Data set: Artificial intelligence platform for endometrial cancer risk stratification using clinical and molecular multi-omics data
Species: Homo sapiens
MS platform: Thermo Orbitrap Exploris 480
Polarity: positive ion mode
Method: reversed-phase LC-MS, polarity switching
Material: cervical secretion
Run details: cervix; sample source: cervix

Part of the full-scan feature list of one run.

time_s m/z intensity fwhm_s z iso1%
305 157.134 4.3e5 3 - -
306 576.567 1.1e6 4 - -
306 585.372 1.0e6 3 - -
306 181.028 9.9e5 108 - -
306 727.206 9.2e5 3 - -
306 705.193 7.8e5 3 2 80
306 444.299 7.5e5 3 2 51
306 594.378 7.4e5 4 - -
306 715.948 7.3e5 3 - -
306 336.170 7.2e5 4 - -
306 550.351 6.9e5 5 - -
306 1101.773 6.1e5 6 - -
306 509.204 6.0e5 5 - -
306 301.066 5.9e5 3 - -
306 704.942 5.9e5 4 - -
306 727.457 5.8e5 4 - -
306 177.102 5.8e5 4 - -
306 559.157 5.8e5 3 - -
306 567.560 4.6e5 4 - -
306 179.070 4.5e5 3 - -
306 716.702 4.5e5 3 - -
306 857.670 4.4e5 19 - -
306 918.144 3.8e5 5 - -
306 541.746 3.6e5 3 - -
306 482.369 3.5e5 4 - -
306 353.195 3.4e5 6 - -
306 602.982 1.0e6 3 - -
306 594.177 8.4e5 4 - -
306 585.573 8.1e5 5 - -
306 760.227 7.9e5 3 - -
306 738.213 7.4e5 4 - -
306 593.977 6.8e5 5 - -
306 585.171 6.8e5 3 - -
306 749.219 6.8e5 3 - -
306 602.782 6.3e5 3 - -
306 603.385 5.9e5 4 - -
306 952.410 4.4e5 7 - -
307 620.593 1.3e6 3 - -
307 163.133 1.1e6 5 - -
307 611.788 9.9e5 3 - -
307 629.197 9.4e5 5 - -
307 629.599 9.4e5 3 - -
307 466.312 8.7e5 3 - -
307 611.586 7.4e5 4 - -
307 611.989 7.4e5 4 - -
307 738.462 6.7e5 4 - -
307 629.800 6.6e5 3 - -
307 268.152 6.2e5 3 - -
307 771.484 5.9e5 3 - -
307 308.091 5.5e5 5 - -
307 612.189 5.3e5 4 - -
307 782.240 5.0e5 6 - -
307 918.231 4.9e5 13 - -
307 498.390 4.1e5 3 - -
307 726.956 3.8e5 4 - -
307 486.188 3.7e5 9 - -
308 629.398 1.4e6 3 - -
308 638.404 1.2e6 3 - -
308 646.808 1.2e6 5 - -
308 488.325 9.8e5 4 2 55
308 638.203 9.7e5 3 - -
308 656.215 8.2e5 3 - -
308 89.060 8.2e5 5 - -
308 655.614 8.1e5 5 - -
308 107.070 7.9e5 5 - -
308 952.854 7.3e5 5 - -
308 793.497 7.2e5 3 - -
308 638.605 7.1e5 4 - -
308 1001.523 6.3e5 11 - -
308 228.160 5.2e5 4 - -
308 771.233 5.2e5 4 - -
308 804.250 5.0e5 4 - -
308 542.180 4.7e5 3 - -
308 227.128 4.6e5 4 - -
308 245.139 4.5e5 3 - -
308 779.792 3.9e5 21 - -
308 285.131 3.6e5 3 - -
308 510.338 1.2e6 3 2 50
308 656.015 1.1e6 4 - -
308 243.088 9.8e5 4 - -
308 655.814 8.4e5 3 - -
308 673.625 8.4e5 4 - -
308 664.619 8.0e5 4 - -
308 647.209 6.8e5 4 - -
308 673.825 5.8e5 5 - -
308 564.192 5.7e5 3 - -
308 250.142 5.1e5 4 - -
308 782.151 5.0e5 3 3 116
308 1001.613 4.7e5 13 - -
308 815.509 4.6e5 5 - -
308 549.518 3.6e5 3 - -
309 673.424 1.3e6 3 - -
309 647.009 1.2e6 3 - -
309 664.820 1.1e6 4 - -
309 691.035 1.0e6 6 - -
309 682.229 8.9e5 4 - -
309 673.224 7.3e5 3 - -
309 700.241 6.9e5 3 - -
309 579.036 6.6e5 4 3 59
309 690.834 6.5e5 3 - -
309 810.659 6.1e5 7 2 74
309 564.359 6.0e5 7 - -
309 571.531 5.3e5 5 - -
309 571.697 5.2e5 3 - -
309 682.631 5.0e5 5 - -
309 665.221 4.3e5 3 - -
309 1071.835 3.8e5 9 - -
310 331.209 2.6e6 7 1 14
310 532.351 1.3e6 3 2 69
310 700.041 1.1e6 3 - -
310 691.235 9.9e5 4 - -
310 699.840 9.6e5 3 - -
310 578.868 8.4e5 3 3 84
310 726.657 8.4e5 3 - -
310 309.227 8.3e5 7 - -
310 717.651 8.0e5 3 - -
310 600.881 6.9e5 3 3 87
310 664.417 6.4e5 6 - -
310 682.029 5.9e5 4 - -
310 593.878 5.7e5 5 - -
310 699.639 5.6e5 5 - -
310 586.206 5.5e5 4 - -
310 717.250 4.9e5 3 - -
310 601.877 4.8e5 9 - -
310 301.118 4.5e5 7 - -
310 810.909 4.2e5 8 - -
310 600.714 4.2e5 6 3 131
310 224.126 3.8e6 4 - -
310 184.133 3.5e6 4 - -
310 623.061 1.6e6 3 - -
310 554.365 1.4e6 3 2 56
310 726.256 9.8e5 5 - -
310 743.867 9.4e5 2 - -
310 708.845 9.4e5 3 - -
310 156.138 8.9e5 4 - -
310 615.556 8.8e5 3 - -
310 622.728 8.1e5 3 2 66
310 608.219 8.0e5 3 3 117
310 622.895 7.9e5 3 3 67
310 615.389 7.1e5 4 3 78
310 121.101 5.0e5 5 - -
310 726.056 4.8e5 4 - -
310 709.047 3.9e5 5 - -
311 321.131 3.4e6 5 1 14
311 576.378 1.4e6 3 - -
311 644.906 9.9e5 3 3 69
311 727.732 9.5e5 3 3 67
311 735.062 7.3e5 5 - -
311 637.570 7.3e5 4 - -
311 630.232 6.8e5 3 3 97
311 378.236 6.8e5 4 - -
311 630.065 6.5e5 5 3 148
311 752.872 6.3e5 3 - -
311 708.443 5.8e5 7 - -
311 135.080 5.8e5 7 - -
311 659.413 5.6e5 11 3 161
311 779.087 5.3e5 5 - -
311 138.128 5.2e5 3 - -
311 313.162 5.1e5 4 - -
311 734.860 5.1e5 4 - -
311 652.579 4.7e5 3 - -
311 770.683 4.4e5 5 - -
311 107.086 4.1e5 5 - -
312 598.391 1.5e6 3 2 57
312 674.425 9.3e5 6 - -
312 666.921 7.7e5 4 - -
312 761.878 7.6e5 3 - -
312 788.094 7.2e5 3 - -
312 667.088 7.0e5 3 - -
312 761.678 6.9e5 3 - -
312 593.376 6.6e5 7 - -
312 726.456 6.4e5 5 - -
312 779.486 6.3e5 3 - -
312 796.699 6.2e5 3 - -
312 779.885 4.3e5 5 - -
312 644.740 3.9e5 6 - -
312 787.894 3.7e5 3 - -
312 361.139 2.4e6 4 - -
312 689.101 1.2e6 3 - -
312 703.608 9.0e5 3 - -
312 620.905 8.6e5 3 - -
312 703.776 8.0e5 2 - -
312 681.930 7.6e5 5 - -
312 674.259 7.4e5 4 3 81
312 696.272 7.2e5 3 3 79
312 599.379 5.8e5 10 - -
312 605.813 5.5e5 5 - -
312 674.090 4.3e5 6 - -
312 373.233 4.2e5 3 - -
312 310.201 4.0e5 5 - -
312 93.070 3.9e5 4 - -
312 797.100 3.6e5 4 - -
313 642.416 1.4e6 5 2 56
313 718.451 1.0e6 3 - -
313 725.622 8.8e5 3 - -
313 624.825 8.0e5 3 - -
313 618.248 7.7e5 4 - -
313 249.254 7.4e5 36 - -
313 624.395 6.8e5 6 1 64
313 711.114 6.4e5 5 3 71
313 732.960 6.0e5 7 3 84
313 255.157 6.0e5 5 - -
313 232.986 5.4e5 5 - -
313 796.898 4.9e5 3 - -
313 632.398 4.5e5 5 - -
313 580.369 4.4e5 3 - -
313 146.060 4.4e5 4 - -
313 667.255 3.7e5 3 - -
313 574.366 3.5e5 4 - -
314 686.444 1.2e6 5 2 64
314 664.932 9.9e5 3 - -
314 725.789 8.3e5 3 - -
314 630.971 7.6e5 3 - -
314 710.945 7.4e5 3 3 95
314 312.217 6.9e5 3 - -
314 755.140 6.1e5 3 - -
314 681.763 5.7e5 5 3 96
314 725.956 4.7e5 3 - -
314 637.262 4.6e5 3 - -
314 733.956 4.5e5 6 - -
314 351.262 3.8e5 3 - -
314 565.359 3.7e5 12 - -
314 263.270 3.4e5 18 - -
314 637.403 8.0e5 7 - -
314 624.682 7.5e5 5 - -
314 769.648 6.8e5 3 - -
314 643.550 6.4e5 4 - -
314 643.693 6.0e5 3 - -
314 285.167 5.9e5 3 - -
314 668.709 5.3e5 3 - -
314 674.997 5.2e5 3 - -
314 952.855 4.8e5 4 - -
314 100.510 4.7e5 34 - -
314 814.508 4.3e5 4 - -
314 463.640 4.3e5 3 - -
314 662.562 3.8e5 3 - -
315 730.466 1.1e6 9 2 80
315 492.991 9.4e5 3 3 59
315 478.315 8.4e5 3 - -
315 752.985 8.2e5 3 - -
315 675.425 7.3e5 5 - -
315 708.957 7.0e5 4 2 58
315 587.372 6.4e5 7 - -
315 712.734 5.8e5 4 - -
315 674.854 5.6e5 3 - -
315 740.632 5.4e5 3 - -
315 762.645 5.1e5 3 - -
315 662.275 4.9e5 5 - -
315 89.116 4.5e5 49 - -
315 625.896 4.3e5 3 2 76
315 847.753 3.6e5 5 - -
316 522.341 1.7e6 3 3 79
316 507.666 1.1e6 3 3 85
316 774.494 1.0e6 4 - -
316 76.039 9.5e5 78 - -
316 744.324 8.0e5 3 - -
316 631.398 7.7e5 9 - -
316 731.602 7.7e5 4 - -
316 647.408 7.3e5 4 - -
316 609.385 7.1e5 6 - -
316 719.023 5.8e5 3 - -
316 857.570 5.4e5 6 - -
316 681.144 4.9e5 3 - -
316 755.472 4.8e5 5 - -
316 762.812 4.6e5 5 - -
316 700.298 4.5e5 5 - -
316 747.467 4.4e5 8 3 129
316 192.102 4.4e6 4 - -
316 537.017 1.7e6 3 3 82
316 1071.458 7.8e5 5 - -
316 952.521 6.6e5 7 - -
316 323.194 6.0e5 4 - -
316 769.815 5.4e5 3 - -
316 738.458 4.2e5 4 - -
317 581.043 3.0e6 3 3 70
317 566.368 2.3e6 3 3 78
317 551.692 2.1e6 3 3 79
317 366.225 1.3e6 18 - -
317 321.131 1.2e6 4 - -
317 681.429 8.5e5 5 - -
317 818.521 7.2e5 4 - -
317 658.916 6.6e5 5 - -
317 700.012 5.3e5 4 - -
317 704.441 5.1e5 8 - -
317 638.900 4.5e5 8 - -
317 843.523 3.7e5 5 - -
317 589.367 3.6e5 5 - -
318 595.719 2.3e6 5 3 93
318 642.405 7.8e5 3 - -
318 884.555 7.6e5 6 - -
318 651.409 6.8e5 7 - -
318 952.410 5.4e5 5 - -
318 639.745 2.8e6 4 3 90
318 610.393 2.7e6 4 3 92
318 625.069 2.5e6 4 3 96
318 796.507 9.4e5 5 - -
318 714.448 5.9e5 7 - -
318 857.271 5.2e5 5 - -
318 686.558 4.5e5 4 - -
319 669.095 3.2e6 4 3 92
319 654.419 2.4e6 5 3 92
319 368.241 2.0e6 6 - -
319 484.317 8.4e5 3 - -
319 627.393 7.3e5 3 - -
319 725.455 6.6e5 7 - -
319 631.899 6.4e5 5 - -
319 779.699 5.5e5 8 - -
319 702.941 5.5e5 3 - -
319 370.257 5.2e5 9 - -
320 698.444 3.2e6 5 3 120
320 683.770 2.8e6 4 3 93
320 539.350 2.7e6 3 2 88
320 341.243 2.4e6 4 - -
320 528.343 2.3e6 3 2 69
320 539.601 2.2e6 3 - -
320 528.594 2.0e6 3 - -
320 517.337 1.9e6 3 2 67
320 517.587 1.8e6 3 - -
320 506.330 1.5e6 4 - -
320 506.581 1.1e6 3 - -
320 685.428 1.1e6 5 - -
320 495.323 9.6e5 4 - -
320 697.439 7.5e5 5 - -
320 695.435 7.5e5 4 - -
320 381.236 6.6e5 3 - -
320 699.289 6.3e5 3 - -
320 235.238 6.3e5 23 - -
320 319.199 5.3e5 5 - -
320 572.620 4.4e6 3 - -
320 561.614 4.4e6 3 - -
320 561.363 4.3e6 3 2 48
320 572.369 3.4e6 3 2 76
320 550.607 3.2e6 3 - -
320 727.796 3.1e6 3 3 87
320 713.120 2.8e6 5 3 99
320 550.356 2.8e6 4 2 83
320 757.147 2.7e6 3 3 90
320 743.141 1.8e6 4 - -
320 584.128 1.6e6 4 - -
320 568.361 1.1e6 5 - -
320 562.115 1.0e6 3 - -
320 729.785 8.3e5 3 - -
320 785.490 7.4e5 6 - -
320 676.424 6.1e5 9 - -
321 594.383 4.6e6 4 2 70
321 583.376 4.0e6 3 2 78
321 771.822 2.4e6 5 3 103
321 786.498 2.4e6 3 3 111
321 801.172 2.3e6 3 3 105
321 606.141 2.2e6 3 - -
321 815.849 2.0e6 3 3 116
321 318.279 1.9e6 5 - -
321 224.126 1.2e6 3 - -
321 788.489 1.2e6 5 - -
321 952.741 9.2e5 5 - -
321 749.469 8.9e5 5 - -
321 606.880 7.4e5 3 - -
321 693.769 7.1e5 7 - -
322 649.414 4.0e6 6 2 106
322 660.923 3.9e6 5 - -
322 638.409 3.9e6 5 1 35
322 541.151 2.9e6 3 - -
322 540.750 2.4e6 3 - -
322 531.945 2.4e6 3 - -
322 532.145 2.3e6 3 - -
322 830.523 2.2e6 4 3 86
322 628.154 2.2e6 5 - -
322 540.950 1.9e6 4 - -
322 617.148 1.8e6 4 - -
322 684.438 1.7e6 6 - -
322 532.346 1.7e6 3 - -
322 845.200 1.6e6 3 3 102
322 612.388 1.5e6 8 - -
322 167.008 1.5e6 9 - -
322 650.906 1.4e6 3 - -
322 832.516 1.3e6 10 - -
322 740.464 1.3e6 14 1 67
322 601.381 1.3e6 8 - -
322 623.394 1.2e6 7 2 67
322 860.541 1.2e6 4 - -
322 672.919 1.2e6 5 - -
322 523.339 1.1e6 5 - -
322 220.028 1.1e6 9 - -
322 523.540 1.1e6 4 - -
322 299.233 1.0e6 3 - -
322 711.945 8.3e5 12 - -
322 817.502 7.9e5 4 - -
322 301.118 7.5e5 5 - -
322 88.076 6.7e5 71 - -
322 693.692 4.6e6 3 - -
322 693.439 4.3e6 4 2 106
322 715.955 4.1e6 5 - -
322 567.366 3.6e6 3 - -
322 576.372 3.4e6 4 - -
322 671.428 3.4e6 5 2 99
322 704.447 2.9e6 5 2 98
322 660.421 2.8e6 6 1 61
322 321.215 2.6e6 3 - -
322 715.453 2.5e6 6 - -
322 584.776 2.5e6 4 - -
